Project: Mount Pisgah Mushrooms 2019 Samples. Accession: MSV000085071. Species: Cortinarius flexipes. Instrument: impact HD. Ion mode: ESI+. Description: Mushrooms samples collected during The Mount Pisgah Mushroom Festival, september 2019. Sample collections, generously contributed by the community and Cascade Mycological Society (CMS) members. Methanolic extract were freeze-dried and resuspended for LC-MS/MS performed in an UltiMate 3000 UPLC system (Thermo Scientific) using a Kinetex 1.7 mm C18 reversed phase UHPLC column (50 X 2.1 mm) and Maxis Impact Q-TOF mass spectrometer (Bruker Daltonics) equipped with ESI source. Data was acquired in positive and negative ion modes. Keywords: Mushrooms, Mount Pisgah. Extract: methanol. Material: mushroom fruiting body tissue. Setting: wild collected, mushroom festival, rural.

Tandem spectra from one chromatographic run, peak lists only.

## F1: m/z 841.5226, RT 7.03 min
Mz = [841.523, 839.568, 838.594, 758.586, 737.604, 615.494, 600.507, 599.497, 598.491, 597.484, 577.506, 576.508, 575.504, 415.219, 337.266, 268.014, 267.010, 263.219, 261.209, 239.224, 184.053, 147.094];
relInt = [0.33, 0.05, 0.05, 0.03, 0.04, 0.04, 0.03, 0.04, 0.08, 0.20, 0.06, 0.11, 0.20, 0.03, 0.03, 0.06, 1.00, 0.03, 0.03, 0.03, 0.20, 0.03];

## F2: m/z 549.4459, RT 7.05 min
Mz = [547.457, 547.408, 547.307, 546.459, 546.333, 489.393, 365.096, 298.336, 295.099, 291.144, 267.111, 213.986, 193.065, 135.061, 123.016, 118.061, 115.048, 105.043, 87.024];
relInt = [0.95, 0.72, 0.62, 0.59, 0.60, 0.37, 0.39, 0.43, 0.41, 0.37, 0.53, 0.40, 0.42, 0.51, 0.41, 1.00, 0.58, 0.45, 0.37];

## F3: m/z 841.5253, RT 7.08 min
Mz = [841.527, 839.570, 838.647, 838.581, 838.077, 837.566, 758.589, 737.613, 703.383, 613.485, 598.490, 597.489, 577.506, 576.505, 575.505, 365.090, 337.269, 268.016, 267.011, 263.227, 239.219, 184.054];
relInt = [0.27, 0.05, 0.02, 0.05, 0.03, 0.03, 0.03, 0.03, 0.02, 0.04, 0.05, 0.11, 0.04, 0.07, 0.13, 0.02, 0.02, 0.05, 1.00, 0.03, 0.02, 0.17];

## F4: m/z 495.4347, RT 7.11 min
Mz = [495.435, 493.313, 493.267, 493.226, 421.227, 337.265, 309.090, 277.129, 255.106, 251.113, 237.138, 236.134, 195.045, 191.053, 163.130, 154.987, 123.016, 122.072, 121.074, 105.042, 83.056, 81.038];
relInt = [1.00, 0.04, 0.04, 0.05, 0.02, 0.02, 0.03, 0.03, 0.03, 0.02, 0.02, 0.26, 0.02, 0.02, 0.02, 0.02, 0.03, 0.02, 0.02, 0.03, 0.02, 0.02];

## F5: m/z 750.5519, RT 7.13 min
Mz = [750.553, 496.327];
relInt = [1.00, 0.01];

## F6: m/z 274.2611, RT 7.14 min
Mz = [274.262, 272.142, 257.247, 256.246, 254.228, 233.115, 230.230, 218.096, 189.088, 117.044, 106.058, 88.048];
relInt = [1.00, 0.05, 0.05, 0.16, 0.05, 0.04, 0.05, 0.05, 0.04, 0.05, 0.09, 0.06];

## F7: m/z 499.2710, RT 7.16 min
Mz = [499.270, 497.358, 497.261, 496.363, 482.391, 481.370, 480.366, 457.227, 367.160, 340.136, 338.264, 301.162, 295.141, 237.137, 237.093, 236.135, 193.065, 175.017, 164.060, 163.050, 158.074, 123.019];
relInt = [1.00, 0.09, 0.06, 0.07, 0.03, 0.04, 0.07, 0.03, 0.04, 0.03, 0.03, 0.03, 0.04, 0.04, 0.07, 0.61, 0.04, 0.03, 0.04, 0.03, 0.04, 0.04];

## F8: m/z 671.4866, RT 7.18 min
Mz = [671.490, 669.470, 654.481, 653.472, 584.399, 583.397, 575.499, 543.365, 542.391, 531.360, 488.334, 487.335, 445.291, 431.270, 418.267, 391.240, 365.095, 359.245, 247.116, 211.040, 209.096, 95.058];
relInt = [0.64, 0.14, 0.12, 0.29, 0.52, 1.00, 0.18, 0.39, 0.63, 0.18, 0.12, 0.22, 0.10, 0.52, 0.17, 0.13, 0.12, 0.12, 0.11, 0.11, 0.13, 0.14];

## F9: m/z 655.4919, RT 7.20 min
Mz = [655.490, 653.483, 653.398, 653.308, 652.461, 375.243, 365.105, 337.265, 329.153, 319.218, 309.085, 282.267, 261.123, 241.085, 197.062, 191.161, 176.117, 151.088, 137.033, 133.996, 133.066, 122.072];
relInt = [1.00, 0.07, 0.03, 0.02, 0.06, 0.03, 0.03, 0.02, 0.02, 0.06, 0.02, 0.04, 0.02, 0.02, 0.03, 0.03, 0.02, 0.03, 0.02, 0.02, 0.02, 0.02];

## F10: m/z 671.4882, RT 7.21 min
Mz = [671.481, 669.473, 669.356, 668.463, 651.454, 575.501, 545.370, 544.367, 543.364, 542.355, 365.100, 337.262, 335.248, 335.134, 309.118, 249.096, 239.108, 209.066, 207.079, 193.064, 175.011, 119.061];
relInt = [0.14, 0.35, 0.04, 0.06, 0.09, 0.08, 0.05, 0.33, 1.00, 0.03, 0.06, 0.04, 0.05, 0.06, 0.03, 0.04, 0.03, 0.03, 0.06, 0.03, 0.03, 0.05];

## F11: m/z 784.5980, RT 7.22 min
Mz = [784.599, 782.579, 782.194, 781.570, 781.197, 711.580, 700.554, 699.550, 698.542, 697.543, 695.525, 599.506, 207.979, 185.058, 184.054, 124.975];
relInt = [0.14, 0.04, 0.05, 0.05, 0.03, 0.02, 0.06, 0.16, 0.06, 0.13, 0.04, 0.04, 0.07, 0.06, 1.00, 0.02];

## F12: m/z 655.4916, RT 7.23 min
Mz = [655.491, 653.579, 653.477, 653.347, 652.501, 652.459, 411.355, 376.247, 375.241, 365.097, 337.264, 320.213, 319.210, 310.298, 301.201, 282.268, 211.077, 149.110, 119.065];
relInt = [1.00, 0.01, 0.03, 0.01, 0.01, 0.01, 0.01, 0.01, 0.02, 0.01, 0.01, 0.01, 0.03, 0.01, 0.01, 0.01, 0.01, 0.01, 0.01];

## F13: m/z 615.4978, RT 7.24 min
Mz = [615.498, 613.353, 597.492, 541.459, 524.457, 523.448, 503.370, 411.319, 337.269, 261.204, 227.151, 175.129, 171.096, 161.110, 149.110, 135.094, 133.077, 123.054, 122.074, 119.062, 107.058, 95.058];
relInt = [1.00, 0.05, 0.10, 0.08, 0.05, 0.09, 0.04, 0.04, 0.05, 0.05, 0.05, 0.05, 0.04, 0.06, 0.07, 0.05, 0.07, 0.04, 0.05, 0.04, 0.04, 0.07];

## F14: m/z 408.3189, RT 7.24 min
Mz = [408.320, 406.213, 406.182, 366.301, 365.280, 360.309, 352.171, 350.282, 282.177, 268.161, 226.150, 225.135, 221.099, 209.060, 188.086, 149.000, 105.039];
relInt = [1.00, 0.05, 0.04, 0.05, 0.04, 0.04, 0.06, 0.05, 0.05, 0.06, 0.06, 0.04, 0.09, 0.06, 0.08, 0.04, 0.06];

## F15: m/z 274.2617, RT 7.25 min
Mz = [274.260, 272.139, 257.250, 256.248, 230.125, 191.068, 123.054, 117.043, 106.060, 104.969, 102.067, 88.045];
relInt = [1.00, 0.04, 0.05, 0.20, 0.10, 0.07, 0.04, 0.09, 0.13, 0.04, 0.05, 0.08];

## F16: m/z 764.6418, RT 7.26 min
Mz = [764.642, 762.628, 761.610, 674.534, 673.533, 576.502, 503.411, 502.408, 501.395, 500.392, 499.383, 498.375, 496.360, 485.403, 484.399, 482.380, 481.366, 480.363, 337.264, 237.138, 236.134, 132.078];
relInt = [1.00, 0.80, 0.09, 0.03, 0.02, 0.06, 0.10, 0.34, 0.04, 0.17, 0.04, 0.17, 0.04, 0.02, 0.05, 0.03, 0.02, 0.06, 0.02, 0.02, 0.15, 0.03];

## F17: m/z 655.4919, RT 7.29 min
Mz = [655.492, 653.477, 653.398, 543.361, 375.247, 373.226, 337.266, 319.215, 318.199, 317.198, 282.266];
relInt = [1.00, 0.77, 0.02, 0.02, 0.03, 0.03, 0.03, 0.05, 0.03, 0.10, 0.03];

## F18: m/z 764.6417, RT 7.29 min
Mz = [764.643, 762.628, 762.530, 761.606, 674.535, 577.511, 576.504, 504.412, 503.411, 502.407, 501.396, 500.391, 499.379, 498.375, 497.360, 496.359, 485.400, 484.395, 482.379, 480.366, 237.138, 236.135];
relInt = [1.00, 0.76, 0.02, 0.09, 0.02, 0.02, 0.02, 0.02, 0.11, 0.33, 0.04, 0.16, 0.06, 0.21, 0.02, 0.04, 0.02, 0.05, 0.03, 0.04, 0.02, 0.14];

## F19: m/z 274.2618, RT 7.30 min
Mz = [274.261, 257.253, 256.249, 233.118, 230.124, 218.090, 212.219, 205.081, 191.063, 106.059, 105.044, 102.063, 88.049];
relInt = [1.00, 0.06, 0.17, 0.05, 0.08, 0.07, 0.05, 0.08, 0.05, 0.18, 0.07, 0.06, 0.08];

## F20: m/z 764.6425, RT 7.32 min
Mz = [764.641, 762.627, 761.609, 674.535, 576.510, 504.412, 503.410, 502.406, 501.398, 500.392, 499.381, 498.377, 496.365, 484.393, 482.379, 481.369, 480.366, 237.138, 236.134, 144.078];
relInt = [1.00, 0.82, 0.08, 0.03, 0.02, 0.02, 0.10, 0.31, 0.04, 0.12, 0.05, 0.16, 0.05, 0.03, 0.04, 0.02, 0.05, 0.04, 0.16, 0.03];

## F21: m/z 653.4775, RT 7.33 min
Mz = [653.477, 651.488, 651.335, 650.483, 411.363, 375.247, 374.228, 373.229, 365.096, 337.263, 318.200, 317.199, 310.297, 299.294, 282.266, 281.283, 237.096, 191.156, 187.131, 179.125, 135.093, 86.069];
relInt = [1.00, 0.02, 0.01, 0.01, 0.01, 0.01, 0.01, 0.03, 0.01, 0.01, 0.02, 0.10, 0.01, 0.01, 0.01, 0.01, 0.01, 0.01, 0.01, 0.01, 0.01, 0.01];

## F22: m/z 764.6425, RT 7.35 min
Mz = [764.643, 762.626, 761.607, 761.543, 674.532, 576.506, 504.413, 503.410, 502.408, 501.389, 500.393, 499.383, 498.376, 497.364, 496.363, 484.395, 482.377, 481.372, 480.364, 237.138, 236.134, 144.078];
relInt = [1.00, 0.87, 0.06, 0.02, 0.02, 0.03, 0.02, 0.11, 0.34, 0.05, 0.17, 0.07, 0.18, 0.02, 0.03, 0.06, 0.03, 0.02, 0.06, 0.02, 0.16, 0.02];

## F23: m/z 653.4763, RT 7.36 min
Mz = [653.476, 651.534, 651.480, 651.415, 651.308, 650.473, 587.560, 565.562, 411.351, 373.226, 365.097, 337.262, 327.326, 318.202, 317.198, 313.211, 310.301, 299.297, 282.267, 281.286, 261.202, 122.071];
relInt = [1.00, 0.02, 0.02, 0.01, 0.02, 0.03, 0.01, 0.01, 0.01, 0.03, 0.01, 0.02, 0.01, 0.04, 0.13, 0.01, 0.01, 0.04, 0.03, 0.01, 0.01, 0.02];

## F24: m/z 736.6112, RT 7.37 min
Mz = [736.610, 500.380, 499.380, 498.376, 481.370, 480.365, 476.384, 475.379, 474.375, 457.367, 456.364, 237.137, 236.134, 162.091, 144.078];
relInt = [1.00, 0.01, 0.04, 0.15, 0.02, 0.04, 0.02, 0.11, 0.37, 0.02, 0.06, 0.01, 0.14, 0.01, 0.02];

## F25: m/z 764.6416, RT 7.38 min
Mz = [764.642, 762.628, 761.609, 674.542, 673.532, 576.506, 504.412, 503.410, 502.407, 501.393, 500.392, 499.378, 498.373, 496.365, 485.400, 484.395, 482.380, 480.364, 365.100, 236.134, 162.089, 144.080];
relInt = [1.00, 0.73, 0.07, 0.03, 0.02, 0.03, 0.02, 0.11, 0.34, 0.04, 0.14, 0.06, 0.17, 0.03, 0.02, 0.04, 0.02, 0.04, 0.02, 0.15, 0.02, 0.02];

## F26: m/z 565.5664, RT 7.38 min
Mz = [565.563, 563.378, 365.090, 328.331, 327.327, 312.313, 311.302, 310.300, 309.314, 300.296, 299.294, 284.275, 283.269, 282.267, 281.282, 184.960, 105.042];
relInt = [0.12, 0.03, 0.03, 0.08, 0.28, 0.02, 0.27, 0.95, 0.21, 0.05, 0.30, 0.04, 0.18, 1.00, 0.20, 0.02, 0.02];

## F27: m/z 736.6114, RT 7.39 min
Mz = [736.611, 500.383, 499.380, 498.376, 481.372, 480.365, 476.381, 475.379, 474.375, 457.369, 456.365, 237.138, 236.134, 162.090, 144.079];
relInt = [1.00, 0.01, 0.05, 0.15, 0.02, 0.05, 0.02, 0.11, 0.40, 0.02, 0.06, 0.02, 0.14, 0.01, 0.02];

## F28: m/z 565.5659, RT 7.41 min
Mz = [565.565, 563.369, 328.332, 327.326, 312.305, 311.303, 310.301, 309.315, 300.301, 299.294, 284.273, 283.270, 282.267, 281.282];
relInt = [0.09, 0.02, 0.04, 0.23, 0.02, 0.29, 0.76, 0.14, 0.06, 0.26, 0.03, 0.23, 1.00, 0.14];

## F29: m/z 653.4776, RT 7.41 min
Mz = [653.474, 651.544, 651.487, 651.333, 650.541, 649.541, 565.564, 374.237, 366.098, 337.263, 327.329, 317.200, 310.301, 299.296, 283.269, 282.267, 137.110, 123.015, 109.075, 105.041, 95.057, 86.068];
relInt = [0.44, 0.26, 0.11, 0.06, 1.00, 0.16, 0.07, 0.06, 0.05, 0.07, 0.11, 0.15, 0.20, 0.09, 0.08, 0.20, 0.06, 0.05, 0.05, 0.06, 0.06, 0.06];

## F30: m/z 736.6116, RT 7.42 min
Mz = [736.611, 500.385, 499.380, 498.376, 481.370, 480.363, 476.381, 475.378, 474.375, 457.367, 456.364, 237.138, 236.134, 162.091, 144.079];
relInt = [1.00, 0.01, 0.05, 0.15, 0.01, 0.04, 0.02, 0.12, 0.39, 0.02, 0.06, 0.01, 0.15, 0.01, 0.02];

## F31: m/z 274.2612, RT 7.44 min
Mz = [274.261, 272.146, 256.251, 254.235, 233.119, 230.237, 230.122, 218.093, 191.070, 149.047, 106.060, 102.065, 91.026, 88.048, 86.030];
relInt = [1.00, 0.04, 0.23, 0.07, 0.07, 0.05, 0.09, 0.05, 0.05, 0.04, 0.12, 0.05, 0.04, 0.14, 0.04];

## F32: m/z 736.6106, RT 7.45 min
Mz = [736.611, 734.564, 733.559, 500.382, 499.379, 498.375, 481.370, 480.364, 476.379, 475.378, 474.374, 457.367, 456.364, 237.136, 236.134, 162.092, 144.079];
relInt = [1.00, 0.01, 0.02, 0.01, 0.04, 0.14, 0.02, 0.05, 0.02, 0.12, 0.37, 0.01, 0.06, 0.02, 0.13, 0.01, 0.02];

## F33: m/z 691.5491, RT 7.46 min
Mz = [691.550, 689.527, 688.528, 688.437, 629.541, 597.485, 576.513, 575.505, 573.479, 456.331, 432.323, 411.350, 365.100, 364.277, 340.271, 339.279, 194.084, 192.987, 181.064, 158.059, 120.939, 95.058];
relInt = [1.00, 0.03, 0.02, 0.02, 0.01, 0.04, 0.03, 0.08, 0.01, 0.02, 0.02, 0.01, 0.01, 0.02, 0.03, 0.01, 0.03, 0.01, 0.01, 0.04, 0.01, 0.01];

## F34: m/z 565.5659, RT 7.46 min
Mz = [565.563, 563.458, 563.380, 562.389, 375.243, 365.097, 328.328, 327.326, 311.303, 310.300, 309.315, 300.299, 299.294, 284.281, 283.270, 282.267, 281.284, 267.114, 184.957, 176.045, 151.089, 86.069];
relInt = [0.07, 0.03, 0.05, 0.03, 0.06, 0.08, 0.03, 0.20, 0.25, 0.96, 0.17, 0.07, 0.26, 0.04, 0.26, 1.00, 0.22, 0.03, 0.05, 0.03, 0.06, 0.03];

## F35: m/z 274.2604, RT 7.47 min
Mz = [274.261, 256.249, 254.227, 233.114, 218.094, 191.065, 189.084, 155.062, 117.048, 106.060, 102.064, 88.047, 72.049, 70.033];
relInt = [1.00, 0.23, 0.05, 0.04, 0.05, 0.06, 0.03, 0.05, 0.08, 0.13, 0.04, 0.10, 0.03, 0.06];

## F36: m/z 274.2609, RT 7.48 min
Mz = [274.261, 256.249, 254.231, 233.116, 231.232, 231.124, 230.228, 230.122, 218.090, 191.065, 191.017, 179.068, 155.058, 141.050, 106.058, 102.061];
relInt = [1.00, 0.17, 0.07, 0.06, 0.04, 0.04, 0.05, 0.05, 0.10, 0.07, 0.04, 0.04, 0.05, 0.05, 0.11, 0.05];

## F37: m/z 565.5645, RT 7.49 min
Mz = [565.572, 563.456, 563.370, 563.329, 563.281, 375.242, 365.095, 327.328, 312.307, 311.303, 310.300, 309.317, 299.295, 283.271, 282.268, 281.281, 237.097, 152.094, 151.090, 142.914, 123.015, 109.075];
relInt = [0.04, 0.04, 0.07, 0.05, 0.03, 0.04, 0.04, 0.19, 0.05, 0.28, 0.91, 0.13, 0.21, 0.14, 1.00, 0.17, 0.07, 0.03, 0.04, 0.04, 0.07, 0.03];

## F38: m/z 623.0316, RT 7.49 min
Mz = [623.029, 621.421, 558.017, 541.004, 540.006, 487.280, 477.984, 475.989, 457.979, 455.988, 415.967, 413.968, 393.963, 365.097, 351.946, 349.959, 331.944, 311.938, 289.933, 287.940, 282.268, 269.922];
relInt = [1.00, 0.10, 0.27, 0.14, 0.87, 0.09, 0.30, 0.18, 0.08, 0.24, 0.09, 0.09, 0.20, 0.06, 0.07, 0.08, 0.06, 0.07, 0.06, 0.06, 0.10, 0.07];

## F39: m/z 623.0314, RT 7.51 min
Mz = [623.032, 621.448, 558.016, 541.007, 540.006, 487.279, 478.985, 477.988, 475.986, 455.987, 415.970, 413.975, 393.964, 365.096, 351.952, 331.944, 310.293, 309.319, 299.290, 248.963, 209.062, 125.967];
relInt = [1.00, 0.11, 0.27, 0.10, 0.83, 0.07, 0.09, 0.38, 0.20, 0.11, 0.11, 0.07, 0.21, 0.07, 0.07, 0.11, 0.06, 0.08, 0.06, 0.05, 0.06, 0.06];

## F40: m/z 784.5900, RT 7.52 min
Mz = [784.595, 782.566, 781.552, 700.565, 699.556, 698.542, 697.543, 599.502, 313.268, 207.980, 185.056, 184.054];
relInt = [0.11, 0.04, 0.02, 0.06, 0.12, 0.04, 0.11, 0.04, 0.03, 0.03, 0.07, 1.00];

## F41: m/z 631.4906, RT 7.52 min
Mz = [631.493, 629.545, 629.478, 629.424, 629.339, 629.275, 628.532, 375.245, 366.106, 365.091, 355.065, 351.165, 320.219, 319.206, 317.193, 313.269, 311.314, 211.075, 207.079, 197.062, 184.961, 181.065];
relInt = [1.00, 0.15, 0.29, 0.03, 0.05, 0.04, 0.04, 0.07, 0.04, 0.12, 0.04, 0.05, 0.04, 0.08, 0.04, 0.04, 0.05, 0.04, 0.04, 0.06, 0.04, 0.05];

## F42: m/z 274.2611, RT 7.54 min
Mz = [274.261, 256.247, 233.118, 230.230, 209.182, 190.078, 106.059, 105.041, 102.064, 100.049, 88.046, 86.028];
relInt = [1.00, 0.20, 0.06, 0.08, 0.04, 0.05, 0.04, 0.05, 0.10, 0.05, 0.07, 0.05];

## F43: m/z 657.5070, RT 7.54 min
Mz = [657.507, 655.493, 655.402, 655.345, 639.532, 537.539, 375.244, 365.098, 337.195, 335.244, 329.145, 320.216, 319.215, 301.202, 282.268, 237.095, 235.115, 179.080, 147.095, 137.033, 133.061, 109.075];
relInt = [1.00, 0.62, 0.03, 0.02, 0.02, 0.02, 0.02, 0.02, 0.02, 0.02, 0.02, 0.03, 0.08, 0.02, 0.03, 0.02, 0.02, 0.02, 0.02, 0.02, 0.04, 0.02];

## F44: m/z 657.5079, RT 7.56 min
Mz = [657.505, 655.491, 655.372, 654.473, 437.211, 407.237, 375.238, 365.093, 337.267, 319.214, 282.268, 197.095, 195.079, 109.072];
relInt = [0.83, 1.00, 0.03, 0.03, 0.02, 0.02, 0.07, 0.03, 0.02, 0.10, 0.06, 0.02, 0.03, 0.03];

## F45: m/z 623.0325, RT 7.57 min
Mz = [623.032, 621.446, 621.410, 558.014, 541.004, 540.003, 487.277, 477.983, 475.989, 455.982, 416.952, 415.966, 413.970, 393.961, 365.093, 331.938, 269.924, 265.089, 211.077, 167.982, 137.034, 121.076];
relInt = [1.00, 0.08, 0.07, 0.18, 0.09, 0.78, 0.07, 0.24, 0.11, 0.24, 0.07, 0.15, 0.10, 0.11, 0.07, 0.09, 0.06, 0.06, 0.20, 0.07, 0.06, 0.06];

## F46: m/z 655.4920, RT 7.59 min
Mz = [655.493, 653.772, 653.488, 653.388, 619.149, 375.241, 365.101, 349.180, 341.204, 339.279, 319.214, 317.197, 311.141, 282.272, 221.100, 192.988, 181.068, 175.012, 133.074, 132.074, 123.014, 89.030];
relInt = [1.00, 0.03, 0.04, 0.05, 0.03, 0.09, 0.03, 0.03, 0.03, 0.04, 0.12, 0.05, 0.03, 0.05, 0.04, 0.03, 0.04, 0.03, 0.03, 0.04, 0.03, 0.03];

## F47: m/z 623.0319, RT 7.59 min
Mz = [623.032, 621.419, 620.417, 559.016, 558.018, 541.005, 540.005, 477.983, 475.990, 455.979, 415.973, 413.972, 393.968, 365.096, 351.953, 336.939, 333.938, 331.950, 331.002, 329.945, 310.298, 289.930];
relInt = [1.00, 0.06, 0.06, 0.08, 0.30, 0.14, 0.97, 0.24, 0.19, 0.12, 0.05, 0.15, 0.15, 0.06, 0.08, 0.07, 0.06, 0.13, 0.05, 0.06, 0.06, 0.11];

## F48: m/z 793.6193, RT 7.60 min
Mz = [793.620, 791.601, 791.480, 790.664, 738.616, 737.619, 736.613, 528.421, 526.408, 498.379, 475.378, 415.185, 365.095, 325.118, 265.241, 235.114, 209.172, 195.080, 176.086, 118.060, 105.044, 100.049];
relInt = [1.00, 0.04, 0.01, 0.04, 0.01, 0.04, 0.09, 0.01, 0.01, 0.02, 0.02, 0.01, 0.01, 0.01, 0.01, 0.01, 0.01, 0.01, 0.01, 0.01, 0.01, 0.01];

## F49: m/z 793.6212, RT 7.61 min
Mz = [793.621, 791.709, 791.656, 791.594, 790.667, 790.598, 737.615, 736.611, 474.375, 365.094, 353.143, 351.214, 347.206, 333.202, 320.016, 253.128, 169.030, 118.060];
relInt = [1.00, 0.02, 0.04, 0.04, 0.06, 0.03, 0.08, 0.09, 0.02, 0.03, 0.01, 0.01, 0.01, 0.01, 0.01, 0.01, 0.01, 0.02];

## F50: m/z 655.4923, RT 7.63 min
Mz = [655.495, 653.379, 653.280, 652.490, 652.411, 375.240, 373.231, 365.102, 353.194, 319.211, 317.198, 308.251, 282.264, 251.109, 176.047, 175.013, 155.087, 123.017, 106.023, 105.043, 97.036];
relInt = [1.00, 0.05, 0.04, 0.07, 0.04, 0.10, 0.08, 0.04, 0.04, 0.04, 0.13, 0.05, 0.11, 0.04, 0.04, 0.04, 0.03, 0.05, 0.03, 0.05, 0.05];

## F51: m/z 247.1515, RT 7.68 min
Mz = [184.928, 148.065, 125.063, 124.062, 107.035, 86.067];
relInt = [0.06, 0.45, 0.05, 1.00, 0.07, 0.08];

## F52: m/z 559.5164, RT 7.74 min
Mz = [559.514, 557.488, 557.441, 557.275, 557.169, 501.471, 237.095, 181.062, 179.048, 146.073, 123.017, 122.073, 105.043];
relInt = [1.00, 0.18, 0.04, 0.04, 0.03, 0.03, 0.04, 0.04, 0.03, 0.03, 0.11, 0.03, 0.04];

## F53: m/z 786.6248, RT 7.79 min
Mz = [786.624, 784.728, 784.606, 783.622, 783.576, 739.417, 712.584, 710.574, 701.566, 700.555, 699.556, 698.547, 697.544, 600.515, 437.187, 365.099, 185.058, 184.054, 124.975, 124.063, 123.016, 122.071];
relInt = [0.27, 0.05, 0.26, 0.05, 0.04, 0.03, 0.07, 0.03, 0.04, 0.12, 0.33, 0.06, 0.21, 0.04, 0.03, 0.03, 0.15, 1.00, 0.05, 0.04, 0.04, 0.03];

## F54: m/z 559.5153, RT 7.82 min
Mz = [559.517, 557.488, 369.188, 365.088, 249.098, 209.061, 200.954, 193.064, 184.960, 183.080, 181.062, 175.014, 162.030, 154.949];
relInt = [1.00, 0.11, 0.03, 0.05, 0.03, 0.03, 0.05, 0.04, 0.08, 0.03, 0.06, 0.03, 0.04, 0.04];

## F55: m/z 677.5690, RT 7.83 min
Mz = [677.570, 675.537, 675.438, 675.387, 674.582, 674.512, 663.453, 611.456, 607.395, 551.329, 495.278, 365.182, 365.099, 211.077, 200.952, 195.119, 175.015, 135.094, 123.017, 111.052, 105.044, 99.014];
relInt = [1.00, 0.06, 0.05, 0.01, 0.02, 0.02, 0.02, 0.02, 0.02, 0.02, 0.02, 0.01, 0.02, 0.02, 0.02, 0.03, 0.01, 0.01, 0.03, 0.01, 0.01, 0.01];

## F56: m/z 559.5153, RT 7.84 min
Mz = [559.515, 557.487, 557.416, 557.310, 557.261, 365.095, 352.169, 341.192, 297.275, 289.057, 281.088, 251.101, 197.066, 184.962, 181.067, 180.087, 179.047, 134.981, 123.016, 105.043, 95.058];
relInt = [1.00, 0.08, 0.06, 0.03, 0.05, 0.06, 0.03, 0.03, 0.06, 0.03, 0.03, 0.03, 0.03, 0.03, 0.03, 0.03, 0.05, 0.03, 0.04, 0.04, 0.03];

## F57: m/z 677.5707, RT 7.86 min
Mz = [677.570, 675.508, 675.427, 674.509, 607.399, 576.542, 576.508, 551.333, 495.261, 367.160, 365.096, 357.198, 353.163, 329.147, 281.098, 237.101, 193.028, 179.090, 175.013, 123.018, 96.062, 86.063];
relInt = [1.00, 0.03, 0.02, 0.03, 0.01, 0.01, 0.01, 0.01, 0.01, 0.01, 0.02, 0.01, 0.01, 0.01, 0.01, 0.01, 0.01, 0.01, 0.01, 0.01, 0.01, 0.01];

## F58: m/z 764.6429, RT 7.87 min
Mz = [764.643, 762.627, 762.502, 761.602, 674.536, 673.522, 504.407, 503.408, 502.407, 501.392, 500.392, 499.376, 498.376, 496.366, 484.392, 482.379, 481.368, 480.365, 365.098, 236.133, 144.080, 101.043];
relInt = [1.00, 0.55, 0.02, 0.13, 0.02, 0.02, 0.02, 0.07, 0.21, 0.04, 0.15, 0.07, 0.19, 0.02, 0.02, 0.05, 0.02, 0.06, 0.03, 0.11, 0.02, 0.02];

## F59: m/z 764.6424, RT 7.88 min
Mz = [764.642, 762.626, 761.604, 675.541, 674.530, 673.530, 504.413, 503.411, 502.407, 502.330, 501.395, 500.391, 499.375, 498.377, 484.393, 481.371, 480.366, 365.098, 237.136, 236.134, 144.081, 101.043];
relInt = [1.00, 0.63, 0.17, 0.02, 0.04, 0.03, 0.02, 0.11, 0.37, 0.02, 0.05, 0.20, 0.05, 0.19, 0.06, 0.03, 0.07, 0.04, 0.03, 0.16, 0.04, 0.03];

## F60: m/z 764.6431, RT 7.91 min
Mz = [764.643, 762.629, 761.609, 761.521, 761.405, 674.537, 673.530, 504.415, 503.408, 502.406, 501.397, 500.392, 499.379, 498.376, 484.393, 482.375, 481.367, 480.364, 365.101, 237.137, 236.134, 144.079];
relInt = [1.00, 0.59, 0.10, 0.02, 0.02, 0.04, 0.02, 0.02, 0.10, 0.36, 0.04, 0.17, 0.09, 0.20, 0.08, 0.03, 0.02, 0.05, 0.03, 0.02, 0.18, 0.03];
